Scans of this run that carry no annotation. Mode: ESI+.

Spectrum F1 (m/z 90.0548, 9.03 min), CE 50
- BIG PEAKS [over 50%]: 44.0494
- SMALL PEAKS [up to 15%]: 90.0550

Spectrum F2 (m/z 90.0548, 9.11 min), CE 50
- BIG PEAKS [over 50%]: 44.0494
- SMALL PEAKS [up to 15%]: 90.0549

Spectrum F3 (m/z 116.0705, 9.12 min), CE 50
- BIG PEAKS [over 50%]: 70.0650
- MID-SIZE PEAKS [15 to 50%]: 116.0705

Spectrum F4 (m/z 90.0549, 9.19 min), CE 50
- BIG PEAKS [over 50%]: 44.0495
- SMALL PEAKS [up to 15%]: 90.0549

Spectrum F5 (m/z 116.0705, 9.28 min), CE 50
- BIG PEAKS [over 50%]: 70.0651
- MID-SIZE PEAKS [15 to 50%]: 116.0706

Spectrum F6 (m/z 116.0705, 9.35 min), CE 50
- BIG PEAKS [over 50%]: 70.0651
- MID-SIZE PEAKS [15 to 50%]: 116.0706

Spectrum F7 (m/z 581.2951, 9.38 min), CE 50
- BIG PEAKS [over 50%]: 70.0652
- MID-SIZE PEAKS [15 to 50%]: 84.0446; 88.0998; 126.0519; 188.9457; 266.2144; 351.7858

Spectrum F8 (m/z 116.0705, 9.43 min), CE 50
- BIG PEAKS [over 50%]: 70.0651
- MID-SIZE PEAKS [15 to 50%]: 116.0706

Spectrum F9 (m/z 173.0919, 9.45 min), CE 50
- BIG PEAKS [over 50%]: 70.0650
- SMALL PEAKS [up to 15%]: 173.0921

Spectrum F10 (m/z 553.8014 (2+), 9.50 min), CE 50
- BIG PEAKS [over 50%]: 228.4110
- MID-SIZE PEAKS [15 to 50%]: 127.0866; 143.1180; 155.0820; 187.1079; 835.4757; 936.4913
- SMALL PEAKS [up to 15%]: 140.8703; 156.2989; 206.0872; 487.7906

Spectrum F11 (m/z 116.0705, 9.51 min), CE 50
- BIG PEAKS [over 50%]: 70.0650
- MID-SIZE PEAKS [15 to 50%]: 116.0706

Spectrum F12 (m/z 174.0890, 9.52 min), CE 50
- BIG PEAKS [over 50%]: 70.0651; 71.0683
- SMALL PEAKS [up to 15%]: 114.0551; 117.0742

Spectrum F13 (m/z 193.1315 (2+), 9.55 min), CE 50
- BIG PEAKS [over 50%]: 70.0651
- MID-SIZE PEAKS [15 to 50%]: 228.4174
- SMALL PEAKS [up to 15%]: 60.0557; 71.0686; 72.0811; 86.0964; 95.0601; 110.0708; 112.0876; 116.0709; 156.1130; 158.0929; 175.1193; 288.2039

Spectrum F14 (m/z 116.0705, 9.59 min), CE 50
- BIG PEAKS [over 50%]: 70.0650
- MID-SIZE PEAKS [15 to 50%]: 116.0705

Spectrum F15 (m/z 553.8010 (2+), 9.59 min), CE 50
- BIG PEAKS [over 50%]: 143.1177; 228.4177
- MID-SIZE PEAKS [15 to 50%]: 127.0867; 155.0810; 187.1083; 244.1287; 835.4847; 936.4905
- SMALL PEAKS [up to 15%]: 125.1166; 183.1498; 197.1040; 329.1572; 821.4516

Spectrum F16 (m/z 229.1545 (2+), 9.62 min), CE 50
- BIG PEAKS [over 50%]: 70.0650
- SMALL PEAKS [up to 15%]: 71.0684; 72.0807; 84.0443; 84.0806; 86.0963; 116.0705; 118.0862; 137.1072; 183.1128; 229.1549

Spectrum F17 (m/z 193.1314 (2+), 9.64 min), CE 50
- BIG PEAKS [over 50%]: 70.0650
- MID-SIZE PEAKS [15 to 50%]: 86.0962
- SMALL PEAKS [up to 15%]: 60.0556; 69.0694; 110.0713; 116.0706; 119.0494; 136.0752; 156.1139; 158.0923; 175.1187; 228.4173; 271.1771; 288.2034

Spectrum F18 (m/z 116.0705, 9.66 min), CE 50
- BIG PEAKS [over 50%]: 70.0651
- MID-SIZE PEAKS [15 to 50%]: 116.0705

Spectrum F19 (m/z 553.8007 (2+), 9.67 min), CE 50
- BIG PEAKS [over 50%]: 143.1177; 155.0816; 228.4236; 936.4882
- MID-SIZE PEAKS [15 to 50%]: 127.0864; 187.1080; 224.9704; 300.1805; 387.5759; 835.4702

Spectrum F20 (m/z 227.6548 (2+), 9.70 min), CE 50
- BIG PEAKS [over 50%]: 70.0650
- SMALL PEAKS [up to 15%]: 71.0683; 84.0807; 86.0963; 115.0865; 129.1021; 130.0863; 147.1128; 183.1490; 211.1440; 244.1652

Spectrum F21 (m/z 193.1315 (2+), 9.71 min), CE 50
- BIG PEAKS [over 50%]: 70.0650
- MID-SIZE PEAKS [15 to 50%]: 86.0964
- SMALL PEAKS [up to 15%]: 60.0555; 69.0697; 95.0603; 110.0712; 116.0706; 136.0755; 156.1131; 158.0930; 175.1188; 228.4234; 271.1752; 288.2026

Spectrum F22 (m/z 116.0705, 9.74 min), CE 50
- BIG PEAKS [over 50%]: 70.0651
- MID-SIZE PEAKS [15 to 50%]: 116.0705

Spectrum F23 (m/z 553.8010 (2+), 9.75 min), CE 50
- BIG PEAKS [over 50%]: 127.0865; 143.1179; 228.4059
- MID-SIZE PEAKS [15 to 50%]: 155.0821; 187.1078; 228.4366; 835.4700; 936.4976; 937.4771
- SMALL PEAKS [up to 15%]: 349.5496; 461.5010; 476.4169; 763.3468; 920.5018

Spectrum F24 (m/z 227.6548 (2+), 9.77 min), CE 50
- BIG PEAKS [over 50%]: 70.0650
- SMALL PEAKS [up to 15%]: 71.0684; 84.0444; 84.0807; 86.0964; 115.0868; 116.0701; 129.1022; 130.0861; 147.1127; 183.1491; 211.1431; 226.1545; 244.1654

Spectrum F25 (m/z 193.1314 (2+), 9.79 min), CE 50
- BIG PEAKS [over 50%]: 70.0651
- MID-SIZE PEAKS [15 to 50%]: 86.0964
- SMALL PEAKS [up to 15%]: 60.0556; 69.0700; 71.0683; 110.0716; 112.0873; 116.0705; 130.0973; 156.1131; 158.0926; 175.1190; 271.1754; 288.2032

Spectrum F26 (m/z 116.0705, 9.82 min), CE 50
- BIG PEAKS [over 50%]: 70.0651
- MID-SIZE PEAKS [15 to 50%]: 116.0706

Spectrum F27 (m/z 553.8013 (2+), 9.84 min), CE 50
- BIG PEAKS [over 50%]: 127.0866; 143.1175; 155.0817; 228.4250; 936.4957
- MID-SIZE PEAKS [15 to 50%]: 115.0876; 115.4302; 173.0540; 184.5991; 187.1087; 200.9852; 665.3723; 835.4728; 920.5052

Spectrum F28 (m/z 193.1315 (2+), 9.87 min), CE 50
- BIG PEAKS [over 50%]: 70.0651
- MID-SIZE PEAKS [15 to 50%]: 86.0964; 175.1190
- SMALL PEAKS [up to 15%]: 60.0555; 69.0700; 71.0684; 112.0870; 116.0705; 130.0977; 156.1131; 158.0921; 228.4240; 271.1768; 288.2030

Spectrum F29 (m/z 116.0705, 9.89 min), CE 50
- BIG PEAKS [over 50%]: 70.0650
- MID-SIZE PEAKS [15 to 50%]: 116.0705

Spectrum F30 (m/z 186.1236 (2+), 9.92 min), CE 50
- BIG PEAKS [over 50%]: 70.0651
- MID-SIZE PEAKS [15 to 50%]: 72.0807
- SMALL PEAKS [up to 15%]: 55.0542; 60.0555; 115.0866; 116.0707; 130.0975; 140.1434; 142.0977; 158.0929; 175.1194; 228.4176; 257.1607; 274.1873

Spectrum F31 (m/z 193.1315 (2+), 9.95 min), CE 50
- BIG PEAKS [over 50%]: 70.0650
- MID-SIZE PEAKS [15 to 50%]: 86.0963; 228.4115
- SMALL PEAKS [up to 15%]: 60.0556; 70.8173; 71.0681; 95.1382; 116.0703; 130.0971; 156.1129; 158.0933; 175.1189; 193.1319; 288.2029

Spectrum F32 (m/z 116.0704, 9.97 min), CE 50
- BIG PEAKS [over 50%]: 70.0650
- MID-SIZE PEAKS [15 to 50%]: 116.0705

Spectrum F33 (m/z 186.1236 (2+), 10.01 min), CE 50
- BIG PEAKS [over 50%]: 70.0650
- MID-SIZE PEAKS [15 to 50%]: 72.0807
- SMALL PEAKS [up to 15%]: 55.0543; 60.0556; 71.0684; 116.0702; 130.0973; 142.0975; 158.0925; 175.1190; 228.4025; 228.4353; 257.1602; 274.1862

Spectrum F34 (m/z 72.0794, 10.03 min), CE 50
- BIG PEAKS [over 50%]: 55.0542; 72.0807
- SMALL PEAKS [up to 15%]: 44.0494; 53.0384; 57.0572

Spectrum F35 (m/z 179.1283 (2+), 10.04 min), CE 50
- BIG PEAKS [over 50%]: 70.0650; 228.4276
- MID-SIZE PEAKS [15 to 50%]: 84.0807; 86.0965; 130.0867
- SMALL PEAKS [up to 15%]: 54.4043; 55.4885; 59.7536; 66.8914; 71.5464; 85.1799; 129.1023; 147.1130; 228.3962

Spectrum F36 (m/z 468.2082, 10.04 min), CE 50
- BIG PEAKS [over 50%]: 70.0651; 84.0801; 86.0966; 109.0765; 110.0707; 136.0868; 164.0819
- MID-SIZE PEAKS [15 to 50%]: 59.0230; 134.0711

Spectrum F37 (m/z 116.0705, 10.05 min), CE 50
- BIG PEAKS [over 50%]: 70.0651
- MID-SIZE PEAKS [15 to 50%]: 116.0705

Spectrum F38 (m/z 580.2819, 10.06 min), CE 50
- BIG PEAKS [over 50%]: 72.0808; 148.0602; 159.1134
- MID-SIZE PEAKS [15 to 50%]: 70.0652; 100.8565; 381.1124

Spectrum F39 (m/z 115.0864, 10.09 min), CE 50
- BIG PEAKS [over 50%]: 70.0650
- SMALL PEAKS [up to 15%]: 44.0495; 105.8723; 115.0865

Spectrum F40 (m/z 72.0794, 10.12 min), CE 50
- BIG PEAKS [over 50%]: 55.0542; 72.0807
- SMALL PEAKS [up to 15%]: 53.0385; 57.0572

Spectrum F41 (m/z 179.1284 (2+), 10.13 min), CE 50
- BIG PEAKS [over 50%]: 70.0650
- MID-SIZE PEAKS [15 to 50%]: 84.0807; 86.0963; 147.1129; 228.4227
- SMALL PEAKS [up to 15%]: 69.0698; 77.6804; 86.1025; 114.3837; 129.1024; 130.0862; 183.1494; 215.4327; 260.1979

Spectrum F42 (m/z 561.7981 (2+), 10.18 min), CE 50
- BIG PEAKS [over 50%]: 228.4286
- MID-SIZE PEAKS [15 to 50%]: 120.0931; 127.0876; 143.1181; 183.1477; 187.1087; 228.3983; 851.4701; 952.4783
- SMALL PEAKS [up to 15%]: 171.0763; 177.2661; 348.9151; 355.2805; 852.4594

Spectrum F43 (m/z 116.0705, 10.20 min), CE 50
- BIG PEAKS [over 50%]: 70.0650
- MID-SIZE PEAKS [15 to 50%]: 116.0705

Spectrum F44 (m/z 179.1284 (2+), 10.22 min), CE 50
- BIG PEAKS [over 50%]: 70.0650
- MID-SIZE PEAKS [15 to 50%]: 84.0806; 86.0962; 130.0858; 228.4294
- SMALL PEAKS [up to 15%]: 69.0696; 97.5331; 118.7262; 129.1022; 147.1130; 183.1509; 228.3972

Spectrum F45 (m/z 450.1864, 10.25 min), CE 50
- BIG PEAKS [over 50%]: 82.0652; 84.0807
- MID-SIZE PEAKS [15 to 50%]: 97.0282; 139.0870

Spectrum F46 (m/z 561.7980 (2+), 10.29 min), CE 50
- BIG PEAKS [over 50%]: 228.4243
- MID-SIZE PEAKS [15 to 50%]: 143.1178
- SMALL PEAKS [up to 15%]: 155.0815; 187.1078; 228.3941; 636.5093; 738.1945; 952.4812

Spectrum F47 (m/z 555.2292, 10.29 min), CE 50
- BIG PEAKS [over 50%]: 70.0651; 228.4121
- SMALL PEAKS [up to 15%]: 61.7856; 80.8512; 137.0098; 232.1521

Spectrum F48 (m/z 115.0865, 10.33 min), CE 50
- BIG PEAKS [over 50%]: 70.0650
- SMALL PEAKS [up to 15%]: 70.1541; 97.0760; 115.0866

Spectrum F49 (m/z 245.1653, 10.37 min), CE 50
- BIG PEAKS [over 50%]: 70.0650

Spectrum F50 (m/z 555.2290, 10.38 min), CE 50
- BIG PEAKS [over 50%]: 228.4277
- MID-SIZE PEAKS [15 to 50%]: 62.6830; 70.0649; 103.5386; 173.9842; 226.5783; 305.5673; 352.0892
- SMALL PEAKS [up to 15%]: 137.6624; 161.5896

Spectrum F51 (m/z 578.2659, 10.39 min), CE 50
- BIG PEAKS [over 50%]: 70.0651
- MID-SIZE PEAKS [15 to 50%]: 245.1128
- SMALL PEAKS [up to 15%]: 197.8628; 539.8461

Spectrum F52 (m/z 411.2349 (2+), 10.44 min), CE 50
- BIG PEAKS [over 50%]: 228.3977; 228.4301
- MID-SIZE PEAKS [15 to 50%]: 127.0867; 155.0813; 187.1078
- SMALL PEAKS [up to 15%]: 94.3292; 146.5530; 169.1529; 215.7153; 240.0670; 438.6292; 550.3525

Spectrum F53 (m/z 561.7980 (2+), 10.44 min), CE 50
- BIG PEAKS [over 50%]: 143.1181; 187.1074; 228.3931; 228.4408; 952.4853
- MID-SIZE PEAKS [15 to 50%]: 127.0871; 194.4885; 505.7232

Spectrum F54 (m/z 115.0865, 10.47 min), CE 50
- BIG PEAKS [over 50%]: 70.0650
- SMALL PEAKS [up to 15%]: 46.9601; 97.0758; 115.0862

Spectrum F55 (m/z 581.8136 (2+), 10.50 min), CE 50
- BIG PEAKS [over 50%]: 127.0866; 143.0812; 171.0768; 228.4312; 612.3113
- MID-SIZE PEAKS [15 to 50%]: 143.1183; 163.0384; 183.1501; 228.4018; 371.8106; 448.2361; 879.4550; 934.1082; 1031.2372

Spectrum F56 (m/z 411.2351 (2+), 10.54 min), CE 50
- BIG PEAKS [over 50%]: 228.4262
- MID-SIZE PEAKS [15 to 50%]: 127.0870; 228.3952
- SMALL PEAKS [up to 15%]: 104.3772; 127.5539; 159.8666; 182.5459; 295.2446; 550.3477

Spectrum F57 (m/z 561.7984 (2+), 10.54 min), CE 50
- BIG PEAKS [over 50%]: 228.3846; 228.4335; 249.0731
- MID-SIZE PEAKS [15 to 50%]: 134.0444; 141.7199; 143.1175; 173.1289; 177.2230; 228.5423; 255.3573; 411.8701; 718.3779

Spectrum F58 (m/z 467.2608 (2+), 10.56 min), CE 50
- BIG PEAKS [over 50%]: 110.0712; 155.1179; 156.0768; 228.4170
- MID-SIZE PEAKS [15 to 50%]: 110.0962; 127.1230
- SMALL PEAKS [up to 15%]: 108.0392; 182.0912; 240.2113; 401.7072

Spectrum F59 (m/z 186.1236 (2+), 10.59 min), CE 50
- BIG PEAKS [over 50%]: 70.0650
- MID-SIZE PEAKS [15 to 50%]: 72.0807
- SMALL PEAKS [up to 15%]: 60.0555; 71.0686; 115.0865; 116.0706; 130.0976; 142.0974; 158.0925; 175.1189; 228.3959; 228.4279; 257.1622; 274.1875

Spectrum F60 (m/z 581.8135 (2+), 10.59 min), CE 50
- BIG PEAKS [over 50%]: 228.4054
- MID-SIZE PEAKS [15 to 50%]: 127.0866; 143.0817; 171.0764; 183.1500; 228.4376; 612.3054
- SMALL PEAKS [up to 15%]: 151.0829; 155.0827; 217.4043; 556.3113; 985.2454

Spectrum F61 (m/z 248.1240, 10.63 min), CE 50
- BIG PEAKS [over 50%]: 70.0651; 74.0601
- MID-SIZE PEAKS [15 to 50%]: 60.8945; 96.0446

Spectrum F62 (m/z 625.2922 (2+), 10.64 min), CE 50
- BIG PEAKS [over 50%]: 228.3877; 228.4065
- MID-SIZE PEAKS [15 to 50%]: 171.0752; 176.5027; 228.3071; 228.3555; 228.4533; 244.1290; 268.4518; 301.1472; 416.4359; 511.2528; 704.7881; 763.6329

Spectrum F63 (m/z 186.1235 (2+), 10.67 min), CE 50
- BIG PEAKS [over 50%]: 70.0650
- MID-SIZE PEAKS [15 to 50%]: 72.0807
- SMALL PEAKS [up to 15%]: 55.0542; 60.0555; 71.0682; 112.0867; 115.0865; 116.0706; 130.0977; 142.0970; 158.0925; 175.1189; 257.1611; 274.1874

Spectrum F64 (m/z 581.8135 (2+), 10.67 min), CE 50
- BIG PEAKS [over 50%]: 228.4172
- MID-SIZE PEAKS [15 to 50%]: 126.1528; 143.0818; 612.3074; 960.9820
- SMALL PEAKS [up to 15%]: 279.8167; 318.7898; 555.2914; 662.5347; 895.2684

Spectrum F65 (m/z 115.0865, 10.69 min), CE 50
- BIG PEAKS [over 50%]: 70.0650
- SMALL PEAKS [up to 15%]: 57.0752; 97.0761; 115.0863

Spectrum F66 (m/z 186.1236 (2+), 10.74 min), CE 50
- BIG PEAKS [over 50%]: 70.0651
- MID-SIZE PEAKS [15 to 50%]: 72.0807
- SMALL PEAKS [up to 15%]: 55.0542; 60.0555; 71.0684; 112.0871; 115.0865; 116.0707; 130.0977; 142.0973; 158.0922; 175.1190; 257.1613; 274.1876

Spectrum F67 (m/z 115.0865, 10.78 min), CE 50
- BIG PEAKS [over 50%]: 70.0651
- SMALL PEAKS [up to 15%]: 66.0892; 79.9605; 97.0758; 115.0865

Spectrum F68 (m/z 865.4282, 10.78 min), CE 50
- BIG PEAKS [over 50%]: 228.4176
- SMALL PEAKS [up to 15%]: 97.3493; 120.9978; 159.6760; 194.2651; 197.5066; 462.6693; 509.0039

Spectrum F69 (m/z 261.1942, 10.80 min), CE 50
- BIG PEAKS [over 50%]: 84.0807; 85.0840
- SMALL PEAKS [up to 15%]: 56.0494; 67.0542; 86.0962; 87.0995; 101.1069; 129.1023; 130.0872; 130.1059; 131.0896; 147.1129; 148.1167; 244.1733

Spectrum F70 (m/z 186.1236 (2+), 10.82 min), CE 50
- BIG PEAKS [over 50%]: 70.0650
- MID-SIZE PEAKS [15 to 50%]: 72.0807
- SMALL PEAKS [up to 15%]: 55.0542; 60.0556; 71.0683; 112.0870; 115.0865; 116.0706; 130.0970; 142.0974; 158.0926; 175.1189; 257.1611; 274.1873

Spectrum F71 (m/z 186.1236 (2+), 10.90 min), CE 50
- BIG PEAKS [over 50%]: 70.0650
- MID-SIZE PEAKS [15 to 50%]: 72.0807
- SMALL PEAKS [up to 15%]: 55.0542; 60.0555; 71.0686; 115.0868; 116.0706; 130.0977; 142.0972; 158.0920; 175.1189; 228.4021; 228.4347; 274.1873

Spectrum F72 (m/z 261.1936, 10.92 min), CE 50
- BIG PEAKS [over 50%]: 84.0807; 85.0839
- SMALL PEAKS [up to 15%]: 56.0494; 67.0541; 86.0964; 87.0996; 101.1073; 129.1023; 130.0868; 130.1056; 131.0895; 147.1127; 148.1162; 244.1730

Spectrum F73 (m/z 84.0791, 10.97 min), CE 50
- BIG PEAKS [over 50%]: 56.0494
- MID-SIZE PEAKS [15 to 50%]: 41.0385
- SMALL PEAKS [up to 15%]: 42.0337; 84.0807

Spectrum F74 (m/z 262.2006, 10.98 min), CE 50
- BIG PEAKS [over 50%]: 84.0807; 85.0840
- SMALL PEAKS [up to 15%]: 56.0495; 86.0874; 86.0963; 101.1075; 129.1019; 130.0856; 130.1056; 131.1076; 147.1131; 148.1163; 245.1762; 262.2016

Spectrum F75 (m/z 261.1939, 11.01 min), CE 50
- BIG PEAKS [over 50%]: 84.0806; 85.0839
- SMALL PEAKS [up to 15%]: 56.0493; 57.0528; 86.0962; 87.0998; 101.1071; 129.1022; 130.0869; 130.1057; 131.0900; 147.1125; 148.1165; 244.1732

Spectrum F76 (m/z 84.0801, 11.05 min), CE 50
- BIG PEAKS [over 50%]: 56.0494
- MID-SIZE PEAKS [15 to 50%]: 41.0385; 84.0806
- SMALL PEAKS [up to 15%]: 42.0337

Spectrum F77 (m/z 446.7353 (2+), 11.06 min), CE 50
- BIG PEAKS [over 50%]: 127.0866; 129.1022; 228.4056; 244.1650
- MID-SIZE PEAKS [15 to 50%]: 130.0867; 141.1025; 143.0815; 147.1127; 155.0820; 169.0978; 171.0771; 228.4374; 554.3044; 625.3435

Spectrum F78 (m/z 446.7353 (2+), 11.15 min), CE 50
- BIG PEAKS [over 50%]: 127.0863; 141.1020; 228.4179; 244.1658; 554.3042; 625.3393
- MID-SIZE PEAKS [15 to 50%]: 104.0531; 129.1023; 130.0866; 143.0818; 147.1131; 155.0819; 171.0766; 497.2850

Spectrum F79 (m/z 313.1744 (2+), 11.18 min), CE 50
- BIG PEAKS [over 50%]: 70.0650
- MID-SIZE PEAKS [15 to 50%]: 86.0966; 228.4165
- SMALL PEAKS [up to 15%]: 66.0274; 80.4562; 102.5267; 127.0864; 130.0493; 255.1451; 400.2265; 421.4431; 545.9539; 557.0405

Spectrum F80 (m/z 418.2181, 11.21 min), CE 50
- BIG PEAKS [over 50%]: 70.0652; 84.0809; 86.0965; 173.1294
- MID-SIZE PEAKS [15 to 50%]: 129.1021; 147.1123; 282.3464; 286.2142; 408.4528; 412.7926

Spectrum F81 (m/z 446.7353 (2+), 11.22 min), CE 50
- BIG PEAKS [over 50%]: 127.0863; 129.1026; 141.1025; 143.0816; 147.1130; 171.0772; 244.1654; 554.3000; 625.3453
- MID-SIZE PEAKS [15 to 50%]: 130.0863; 155.0818; 228.4016; 228.4308; 497.2851

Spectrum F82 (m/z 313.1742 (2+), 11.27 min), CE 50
- BIG PEAKS [over 50%]: 70.0650
- MID-SIZE PEAKS [15 to 50%]: 400.2305
- SMALL PEAKS [up to 15%]: 86.0966; 101.0711; 115.0875; 127.0863; 141.1021; 155.0815; 158.0927; 175.1186; 228.4176; 249.1456; 255.1460; 329.1946

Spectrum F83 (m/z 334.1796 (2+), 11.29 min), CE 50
- BIG PEAKS [over 50%]: 86.0600
- MID-SIZE PEAKS [15 to 50%]: 127.0867; 143.0817; 228.4265; 400.2321; 554.3060
- SMALL PEAKS [up to 15%]: 72.0808; 155.0816; 171.0760; 249.1439; 255.1451; 312.1671; 329.1931; 497.2841

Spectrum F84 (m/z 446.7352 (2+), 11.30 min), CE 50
- BIG PEAKS [over 50%]: 228.4248
- MID-SIZE PEAKS [15 to 50%]: 127.0870; 129.1023; 141.1025; 143.0820; 169.0975; 554.3041; 625.3444
- SMALL PEAKS [up to 15%]: 112.0876; 140.0826; 155.0819; 171.0764; 497.2875; 722.3889

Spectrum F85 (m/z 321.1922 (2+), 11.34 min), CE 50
- BIG PEAKS [over 50%]: 70.0650; 84.0807; 110.0711
- MID-SIZE PEAKS [15 to 50%]: 228.4031; 228.4358
- SMALL PEAKS [up to 15%]: 92.7483; 95.0598; 95.8261; 120.0811; 146.1589; 166.0611; 173.1264; 221.1406; 223.1539

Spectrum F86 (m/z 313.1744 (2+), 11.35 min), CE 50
- BIG PEAKS [over 50%]: 70.0650
- MID-SIZE PEAKS [15 to 50%]: 400.2301
- SMALL PEAKS [up to 15%]: 101.0710; 110.0713; 127.0862; 129.0658; 140.0826; 141.1019; 155.0811; 175.1187; 228.4264; 255.1461; 329.1928; 345.2062

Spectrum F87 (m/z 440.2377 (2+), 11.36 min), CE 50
- BIG PEAKS [over 50%]: 127.0866; 228.4079; 725.3900
- MID-SIZE PEAKS [15 to 50%]: 143.0812; 155.0819; 171.0766; 228.4391; 244.1649
- SMALL PEAKS [up to 15%]: 107.3430; 136.0764; 233.7137; 555.3214

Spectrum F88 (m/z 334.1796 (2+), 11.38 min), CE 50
- BIG PEAKS [over 50%]: 86.0601
- MID-SIZE PEAKS [15 to 50%]: 72.0810; 143.0820; 400.2302
- SMALL PEAKS [up to 15%]: 84.0806; 127.0867; 171.0774; 228.4056; 249.1450; 340.0335; 370.0852; 473.0381; 497.2788; 554.3094

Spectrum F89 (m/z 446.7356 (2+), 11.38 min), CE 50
- BIG PEAKS [over 50%]: 127.0872; 129.1023; 141.1023; 155.0825; 228.4046; 554.3088; 625.3411
- MID-SIZE PEAKS [15 to 50%]: 140.0823; 171.0755; 237.7418; 722.3919; 740.3146; 812.1415; 813.9913

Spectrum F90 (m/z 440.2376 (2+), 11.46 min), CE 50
- BIG PEAKS [over 50%]: 127.0864; 136.0758; 228.4174; 725.3928
- MID-SIZE PEAKS [15 to 50%]: 155.0813; 171.0756
- SMALL PEAKS [up to 15%]: 94.6042; 102.0549; 114.0558; 119.0488; 143.0814; 175.1198; 235.9876; 280.4609

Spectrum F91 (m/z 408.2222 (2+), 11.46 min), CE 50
- BIG PEAKS [over 50%]: 228.4180
- MID-SIZE PEAKS [15 to 50%]: 86.0601; 427.2768
- SMALL PEAKS [up to 15%]: 115.1093; 116.2182; 121.9510; 275.5646; 308.8640; 489.7619

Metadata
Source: Escherichia coli
Mass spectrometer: Thermo Orbitrap Exploris 240
Sample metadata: dose: 4x MIC; material: culture supernatant; strain: clinical isolate; time: 2 h
Study: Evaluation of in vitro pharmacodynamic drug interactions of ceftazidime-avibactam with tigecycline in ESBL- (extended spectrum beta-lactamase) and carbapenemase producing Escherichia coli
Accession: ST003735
